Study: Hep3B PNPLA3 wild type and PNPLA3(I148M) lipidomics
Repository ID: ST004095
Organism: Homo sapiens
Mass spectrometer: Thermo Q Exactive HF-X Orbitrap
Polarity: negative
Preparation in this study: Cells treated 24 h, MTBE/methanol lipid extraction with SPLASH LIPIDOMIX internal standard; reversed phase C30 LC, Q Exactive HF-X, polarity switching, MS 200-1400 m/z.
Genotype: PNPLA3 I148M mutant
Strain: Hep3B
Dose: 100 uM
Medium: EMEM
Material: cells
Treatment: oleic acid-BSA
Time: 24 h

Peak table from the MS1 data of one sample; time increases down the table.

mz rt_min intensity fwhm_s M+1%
719.5866 21.43 7.0e4 13 -
843.5931 21.43 3.8e4 11 -
546.9264 21.43 3.8e4 11 -
813.5976 21.44 2.8e5 11 43
797.6027 21.44 1.4e5 8 66
793.6293 21.44 8.3e4 11 49
606.9472 21.44 8.0e4 15 -
710.6498 21.44 7.5e4 31 -
715.6134 21.44 6.3e4 13 58
640.5954 21.44 5.9e4 10 -
610.5614 21.44 4.8e4 14 -
625.5767 21.44 3.7e4 11 -
274.9765 21.46 1.8e5 15 -
762.6013 21.46 1.0e5 10 48
737.5799 21.46 7.5e4 15 54
859.5872 21.46 6.9e4 10 79
672.8595 21.46 4.9e4 12 -
410.9513 21.46 4.6e4 12 -
646.8565 21.46 4.2e4 12 -
295.9515 21.46 3.9e4 13 -
792.8601 21.46 3.8e4 10 -
656.8851 21.47 2.4e5 11 15
521.9130 21.47 2.4e5 13 -
204.9399 21.47 1.0e5 29 -
604.8716 21.47 6.8e4 15 -
578.8689 21.47 6.3e4 14 -
538.9595 21.49 1.3e5 17 -
727.5997 21.49 8.2e4 7 -
460.9433 21.49 4.8e4 15 -
234.9292 21.50 9.0e4 28 -
401.9254 21.50 6.7e4 15 -
657.4744 21.50 3.7e4 25 -
212.9104 21.52 3.3e5 60 -
220.8772 21.52 1.1e5 58 -
308.9161 21.52 6.5e4 31 -
664.6699 21.52 5.5e4 22 -
985.8441 21.53 3.5e5 5 74
221.8785 21.53 6.9e4 31 -
960.8951 21.53 5.1e4 4 -
387.1023 21.55 4.4e4 11 -
959.8282 21.58 1.3e5 5 71
373.0499 21.58 4.5e4 19 -
356.1440 21.58 4.0e4 11 -
429.1502 21.58 3.8e4 10 -
267.0099 21.59 1.8e5 17 -
317.9512 21.59 7.6e4 31 36
266.9324 21.59 5.1e4 11 -
213.9103 21.59 4.2e4 58 -
248.9481 21.61 2.3e5 9 -
306.9190 21.61 2.0e5 31 -
248.9404 21.61 8.7e4 21 -
612.5642 21.61 8.6e4 10 -
457.3882 21.61 6.0e4 28 -
248.9274 21.61 5.6e4 21 -
297.0590 21.61 5.6e4 7 -
369.9645 21.61 4.4e4 8 -
462.3226 21.61 4.0e4 10 -
396.9675 21.61 3.9e4 18 -
460.1184 21.61 3.7e4 32 -
248.8888 21.62 2.1e5 8 -
300.9750 21.62 1.8e5 255 -
249.0359 21.62 1.7e5 7 -
204.9699 21.62 1.4e5 10 -
214.3938 21.62 7.7e4 7 -
407.1686 21.62 7.3e4 13 -
248.9845 21.62 6.9e4 17 -
727.6481 21.62 5.8e4 34 -
542.4862 21.62 3.7e4 30 -
582.5310 21.63 5.1e4 7 -
473.2825 21.63 5.0e4 29 -
486.4229 21.63 4.3e4 28 -
392.9561 21.63 4.2e4 9 -
436.8768 21.63 4.0e4 8 -
387.0109 21.63 3.6e4 14 -
274.9766 21.65 2.6e5 8 -
536.8838 21.65 1.9e5 9 -
249.0288 21.65 1.5e5 6 -
500.4386 21.65 1.0e5 10 -
348.9540 21.65 7.7e4 9 -
229.9055 21.65 6.6e4 24 -
367.9606 21.65 5.4e4 7 -
668.6266 21.65 4.4e4 10 -
555.4986 21.66 3.1e5 29 40
656.8850 21.66 2.1e5 6 -
583.5305 21.66 2.1e5 28 50
611.5621 21.66 1.7e5 11 -
735.5816 21.66 1.7e5 8 52
639.5931 21.66 1.2e5 8 -
442.8940 21.66 1.1e5 10 -
538.9594 21.66 1.1e5 9 -
244.9006 21.66 1.1e5 34 -
510.8812 21.66 8.6e4 8 -
797.6026 21.66 8.3e4 8 74
793.6291 21.66 8.2e4 6 48
410.9513 21.66 8.0e4 5 -
582.8807 21.66 6.5e4 9 -
695.6548 21.66 5.6e4 25 70
469.9130 21.66 5.1e4 7 -
352.9879 21.66 4.8e4 7 -
444.8912 21.66 4.6e4 8 -
503.9354 21.66 4.1e4 6 -
792.8599 21.66 3.7e4 4 -
681.6146 21.66 3.6e4 29 -
813.5978 21.68 2.3e5 7 45
588.8974 21.68 1.7e5 10 -
762.6016 21.68 8.3e4 8 51
572.9241 21.68 6.0e4 6 -
674.9347 21.68 5.8e4 6 -
859.5867 21.68 5.4e4 4 68
364.8788 21.68 4.4e4 7 -
723.6857 21.68 4.3e4 9 60
546.9268 21.68 4.1e4 5 -
571.4767 21.68 3.8e4 8 -
672.8594 21.68 3.7e4 4 -
374.9065 21.69 1.5e5 11 -
606.9471 21.69 7.3e4 7 -
578.8690 21.69 7.2e4 7 -
604.8717 21.69 6.7e4 6 -
715.6128 21.69 5.8e4 7 49
488.8936 21.69 4.2e4 9 -
724.8725 21.69 3.9e4 5 -
471.3871 21.69 3.7e4 26 -
241.9959 21.72 5.9e4 9 -
225.0073 21.75 3.6e4 13 -
404.9292 21.77 6.1e4 10 -
739.7184 21.83 4.3e4 6 49
1123.9363 21.83 4.2e4 7 -
691.6975 21.84 1.3e5 8 46
677.6819 21.84 1.3e5 10 65
241.9960 21.84 1.1e5 6 -
635.6347 21.84 9.1e4 8 -
804.5758 21.84 7.9e4 8 45
747.7593 21.84 7.0e4 7 51
531.4083 21.84 6.3e4 12 -
580.5757 21.84 5.9e4 8 -
326.1875 21.84 4.7e4 13 -
240.9284 21.84 4.5e4 12 -
567.5366 21.84 3.9e4 6 -
560.4428 21.84 3.8e4 7 -
947.8279 21.84 3.6e4 4 -
311.1686 21.86 1.9e5 194 -
339.1999 21.86 9.6e4 41 -
498.1533 21.86 8.7e4 8 31
663.6659 21.86 8.6e4 12 -
435.8938 21.86 6.8e4 19 -
242.9943 21.86 5.9e4 4 -
587.4713 21.86 5.6e4 8 54
803.8227 21.86 4.4e4 5 -
767.7497 21.86 4.1e4 9 58
464.9548 21.86 3.8e4 17 -
322.8929 21.86 3.8e4 16 -
705.7133 21.87 1.4e5 8 51
514.8929 21.87 8.7e4 17 -
622.6226 21.87 5.6e4 11 -
486.0028 21.87 4.2e4 9 -
469.4259 21.87 4.0e4 10 -
595.5677 21.87 3.9e4 15 -
402.9844 21.89 2.0e5 17 -
773.6434 21.89 9.3e4 5 48
615.5026 21.89 4.1e4 12 -
324.9684 21.89 4.1e4 12 -
1013.8758 21.90 1.8e5 4 59
334.9972 21.92 2.3e5 33 -
1030.8739 21.92 3.9e4 7 -
436.9493 21.93 1.0e5 101 -
359.0706 21.93 6.0e4 19 -
458.8677 21.93 3.9e4 16 -
368.8894 21.93 3.7e4 16 -
286.0268 21.95 1.5e5 15 -
401.9254 21.95 6.2e4 18 -
231.9853 21.95 4.6e4 6 -
566.9014 21.95 4.5e4 62 -
536.8838 21.96 1.8e5 15 -
204.9699 21.96 1.1e5 15 -
333.9378 21.96 7.0e4 18 -
273.9804 21.96 6.0e4 16 -
367.9606 21.96 4.9e4 16 -
504.9363 21.98 2.7e5 20 11
248.9449 21.98 2.0e5 14 -
442.8937 21.98 1.2e5 20 -
410.9514 21.98 6.9e4 19 -
640.9116 21.98 5.1e4 13 -
430.9282 21.98 4.5e4 14 -
444.8910 21.98 4.0e4 28 -
274.9766 21.99 2.2e5 22 -
430.0690 21.99 7.2e4 22 -
214.3968 21.99 7.1e4 15 -
250.1085 21.99 7.0e4 15 -
348.9540 21.99 6.1e4 17 -
247.8198 21.99 6.0e4 15 -
248.9844 21.99 5.9e4 8 -
460.9433 21.99 4.4e4 13 -
248.8918 22.01 1.0e5 10 -
296.8924 22.01 8.6e4 13 -
227.9815 22.01 5.1e4 21 -
582.8803 22.01 5.1e4 13 -
373.0498 22.01 4.2e4 13 -
742.9224 22.01 4.0e4 16 -
546.9265 22.01 4.0e4 20 -
624.8682 22.01 3.8e4 39 -
